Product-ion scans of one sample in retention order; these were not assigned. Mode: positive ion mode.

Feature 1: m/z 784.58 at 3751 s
over 50%: m/z 184.030
20 to 50%: m/z 392.377 393.366 643.739 724.658 725.658
5 to 20%: m/z 391.409 394.384 601.688 765.930 766.866
up to 5%: m/z 184.959 600.646 642.783 723.731

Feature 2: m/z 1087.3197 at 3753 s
over 50%: m/z 355.073 498.909 980.888 1039.356
20 to 50%: m/z 281.136 356.143 402.405 429.200 460.033 499.595 503.393 639.732 986.523 1028.894 1049.173 1056.056 1070.148 1071.288
5 to 20%: m/z 430.173 430.997 442.170 578.911 664.940 790.956 817.765 834.745 836.857 898.649 998.799 1012.224 1013.023 1026.908 1050.143 1052.385 1053.397 1056.911

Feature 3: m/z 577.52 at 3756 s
over 50%: m/z 239.295 558.742 559.752
20 to 50%: m/z 247.225 560.525
5 to 20%: m/z 121.065 135.104 136.128 149.046 151.109 163.208 179.161 221.266 237.233 240.209 264.291 266.306 303.357 320.368 322.307 341.376 519.537 521.623 541.641 546.785 569.191
up to 5%: m/z 184.092 223.175 233.223 269.140 467.528 493.443 504.516 517.620 522.651

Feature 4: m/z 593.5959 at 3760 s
over 50%: m/z 310.307
20 to 50%: m/z 575.760
up to 5%: m/z 311.036 337.418 575.070

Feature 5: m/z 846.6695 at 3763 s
over 50%: m/z 184.073 705.578
20 to 50%: m/z 164.008
5 to 20%: m/z 120.966 146.982 397.367 663.565 683.596 787.558
up to 5%: m/z 104.107 125.000 264.268 463.223 492.796 499.316 522.330 522.828 612.605 613.608 641.589 723.588 803.555

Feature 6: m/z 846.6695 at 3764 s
over 50%: m/z 661.798 705.781 787.751 803.715
20 to 50%: m/z 837.610
5 to 20%: m/z 184.058 531.675 630.793 631.861 723.719 788.866 838.300
up to 5%: m/z 530.788 632.994 663.733 683.768 786.843 807.971 816.830 828.804

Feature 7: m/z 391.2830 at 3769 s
over 50%: m/z 148.993 279.165
20 to 50%: m/z 113.120 167.065
5 to 20%: m/z 71.059 261.216

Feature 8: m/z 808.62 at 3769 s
over 50%: m/z 184.073
5 to 20%: m/z 146.982 417.336 603.533 625.514
up to 5%: m/z 125.000 294.315 392.292 626.583

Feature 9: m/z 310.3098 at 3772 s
over 50%: m/z 292.290 293.254
20 to 50%: m/z 123.053 212.166 239.303 252.262 279.311
5 to 20%: m/z 82.088 100.911 118.010 126.064 139.056 149.170 152.127 166.172 191.195 194.147 209.230 222.193 225.170 249.236 250.296 263.181 269.111 274.297
up to 5%: m/z 100.089 157.183 253.220 282.238

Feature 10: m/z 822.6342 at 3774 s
over 50%: m/z 184.017
5 to 20%: m/z 554.454 762.684 763.708
up to 5%: m/z 508.441 526.377 681.789 779.671

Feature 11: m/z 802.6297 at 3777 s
over 50%: m/z 184.004 661.697
5 to 20%: m/z 184.893 660.752 759.663 784.802
up to 5%: m/z 659.776 678.793 743.665 772.513 773.649 783.845

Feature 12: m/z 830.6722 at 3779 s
over 50%: m/z 787.693
20 to 50%: m/z 184.037 771.695
5 to 20%: m/z 414.376 492.527 519.594 529.112 537.414 645.786 647.620 660.224 689.763 707.848 771.049 772.780 801.081 812.783 821.622
up to 5%: m/z 504.461 528.312 565.429 626.524 627.747 673.500 687.988 706.838 785.217 788.886 792.626 794.885 801.841 809.139 809.965 811.027 813.834 822.528

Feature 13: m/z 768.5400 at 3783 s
over 50%: m/z 627.701
20 to 50%: m/z 709.680
5 to 20%: m/z 184.032
up to 5%: m/z 708.712

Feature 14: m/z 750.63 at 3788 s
over 50%: m/z 184.073 626.584
5 to 20%: m/z 146.982 185.077 186.078
up to 5%: m/z 125.000 586.592

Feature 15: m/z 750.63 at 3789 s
over 50%: m/z 626.755
20 to 50%: m/z 184.025
5 to 20%: m/z 185.035 390.316
up to 5%: m/z 186.006 361.355 364.310 732.770

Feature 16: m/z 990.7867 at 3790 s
over 50%: m/z 282.271 310.316 605.715
20 to 50%: m/z 611.746 655.605 657.735 681.767 709.805 940.002 972.994
5 to 20%: m/z 537.677 571.524 577.830 579.721 581.744 582.834 583.698 599.723 627.702 637.708 639.787 666.608 673.751 680.015 708.776 752.690 781.896 877.978 903.170 904.052 922.048 931.829 939.031 945.799 958.955 982.283

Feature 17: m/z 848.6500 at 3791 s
over 50%: m/z 184.022
20 to 50%: m/z 707.790
5 to 20%: m/z 526.459 580.601 663.821 789.825 805.697
up to 5%: m/z 184.823 562.582 661.759 665.675 750.818 766.907 789.113 790.881 830.928 840.307

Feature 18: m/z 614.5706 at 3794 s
over 50%: m/z 313.263 341.333 579.603
5 to 20%: m/z 596.914 597.578
up to 5%: m/z 264.249 580.235

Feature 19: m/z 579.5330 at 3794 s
over 50%: m/z 239.219 267.267
20 to 50%: m/z 137.029
5 to 20%: m/z 123.032 125.129 151.125 165.108 221.186 249.225 297.316 323.394
up to 5%: m/z 139.092 153.138 167.113 179.179 193.188 240.220 266.302 285.299 295.308 561.711

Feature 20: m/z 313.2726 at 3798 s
over 50%: m/z 313.273
20 to 50%: m/z 95.085
5 to 20%: m/z 97.101 109.101 123.117 239.237 257.247
up to 5%: m/z 93.069 101.059 103.075 111.117 117.091 121.101 125.096 125.131 131.107 135.116 137.132 139.112 145.122 149.132 151.148 159.138 165.164 173.153 187.169 201.184 221.226

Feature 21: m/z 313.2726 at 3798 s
over 50%: m/z 239.248 257.247
20 to 50%: m/z 95.047 109.044
5 to 20%: m/z 83.029 85.118 97.083 123.014 125.106 137.094 151.071 221.234 295.178
up to 5%: m/z 56.981 99.110 103.061 111.141 139.135 240.271 253.197 281.270

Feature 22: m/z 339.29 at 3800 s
over 50%: m/z 265.225
20 to 50%: m/z 135.027 247.236
5 to 20%: m/z 81.045 83.037 95.032 97.110 109.096 111.096 121.045 123.037 149.043 151.169 163.058 165.158 177.146 191.166 321.328
up to 5%: m/z 79.111 85.122 93.065 106.996 125.016 137.099 139.092 153.082 167.146 179.202 205.254 283.324 304.368

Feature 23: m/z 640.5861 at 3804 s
over 50%: m/z 339.295 341.269 605.661 623.663
5 to 20%: m/z 313.318 367.327 622.924
up to 5%: m/z 283.295 312.345 604.779

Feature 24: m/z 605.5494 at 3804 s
over 50%: m/z 605.550
20 to 50%: m/z 95.085 109.101
5 to 20%: m/z 97.101 111.117 121.101 123.117 135.117 137.132 149.132 247.242 265.253 267.268
up to 5%: m/z 93.070 99.080 107.085 111.080 113.096 125.132 139.112 151.148 153.127 163.148 165.164 177.164 179.179 191.179 193.195 205.195 249.257 264.269 293.284 341.306 364.357 586.591 587.594

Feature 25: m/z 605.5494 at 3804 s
over 50%: m/z 265.244
20 to 50%: m/z 247.230 267.248 321.291 341.335 586.713 587.698
5 to 20%: m/z 134.976 137.013 149.110 151.064 163.083 249.229 264.258 293.270 531.572
up to 5%: m/z 165.104 177.121 179.125 191.180 239.299 275.319 303.271 323.295 325.350 339.366 349.326 364.446 549.675

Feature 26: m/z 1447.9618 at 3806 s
over 50%: m/z 597.598 599.654 1430.220
20 to 50%: m/z 786.108 877.961 887.686 955.844 1168.072 1168.722 1214.403 1294.327 1350.303 1389.288
5 to 20%: m/z 459.155 666.429 677.771 696.486 701.774 739.096 803.575 809.797 822.678 848.750 855.379 862.016 865.577 879.526 1093.982 1123.796 1279.729 1371.052 1374.374 1388.287 1404.269 1415.283 1429.175

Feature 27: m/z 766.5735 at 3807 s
over 50%: m/z 184.039 707.664
20 to 50%: m/z 625.654
5 to 20%: m/z 467.526 526.471
up to 5%: m/z 261.001 406.395 480.482 493.582 706.694 723.775 748.776

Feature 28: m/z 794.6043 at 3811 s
over 50%: m/z 184.073
20 to 50%: m/z 264.269
5 to 20%: m/z 146.982 735.530
up to 5%: m/z 125.000 252.269 282.279 307.300 589.556 611.539 616.639 794.602

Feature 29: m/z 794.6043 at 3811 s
over 50%: m/z 614.778 735.671
20 to 50%: m/z 184.050 264.299
5 to 20%: m/z 616.812 632.794 653.732
up to 5%: m/z 526.531 602.813 611.711

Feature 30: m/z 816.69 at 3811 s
over 50%: m/z 184.073
20 to 50%: m/z 185.077
5 to 20%: m/z 125.000 186.078
up to 5%: m/z 98.984

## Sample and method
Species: Papio anubis
Instrument: LTQ Orbitrap Velos (Thermo Scientific)
Study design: Study of how moderate maternal nutrient restriction causing intrauterine growth restriction affects fetal baboon cardiac tissue. Lipidomics of fetal heart tissue was done, with fetuses from control-fed or 70% diet-restricted mothers.
Material: fetal cardiac tissue
Title: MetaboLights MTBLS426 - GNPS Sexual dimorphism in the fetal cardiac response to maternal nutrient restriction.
